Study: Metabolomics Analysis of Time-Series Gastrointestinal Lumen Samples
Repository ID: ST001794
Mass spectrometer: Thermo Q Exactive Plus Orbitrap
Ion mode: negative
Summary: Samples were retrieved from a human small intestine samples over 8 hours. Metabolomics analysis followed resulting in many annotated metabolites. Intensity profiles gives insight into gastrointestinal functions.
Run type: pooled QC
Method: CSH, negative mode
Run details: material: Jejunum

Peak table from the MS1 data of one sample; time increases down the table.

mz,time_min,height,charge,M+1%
269.088,9.69,1.6e5,-,-
482.984,9.69,1.3e5,-,-
795.593,9.70,1.9e5,-,-
777.591,9.70,1.5e5,-,-
141.009,9.71,1.9e5,-,-
500.915,9.71,1.5e5,-,-
693.530,9.71,1.5e5,-,-
797.592,9.71,1.3e5,-,-
465.325,9.71,1.3e5,-,-
272.095,9.71,1.3e5,-,-
137.026,9.72,2.4e5,-,-
163.111,9.72,2.2e5,-,-
352.928,9.72,1.3e5,-,-
396.930,9.73,3.0e5,-,-
212.048,9.73,2.0e5,-,-
282.251,9.73,1.6e5,-,-
143.990,9.73,1.4e5,-,-
212.055,9.74,3.2e5,-,-
141.022,9.74,2.3e5,-,-
494.920,9.74,1.2e5,-,-
140.985,9.75,3.0e5,-,-
141.021,9.75,2.1e5,-,-
269.248,9.75,1.7e5,-,-
238.968,9.76,1.2e5,-,-
141.052,9.78,3.1e5,-,-
224.022,9.79,1.9e5,-,-
418.966,9.79,1.8e5,-,-
508.881,9.79,1.5e5,-,-
140.985,9.80,3.1e5,-,-
212.133,9.81,1.1e6,-,-
619.460,9.81,2.0e5,-,-
155.946,9.81,1.9e5,-,-
141.048,9.81,1.8e5,-,-
409.244,9.81,1.7e5,-,-
821.641,9.81,1.3e5,-,-
300.911,9.82,1.3e5,-,-
176.982,9.84,3.3e5,-,-
316.983,9.84,1.8e5,-,-
370.867,9.84,1.3e5,-,-
232.978,9.85,1.9e5,-,-
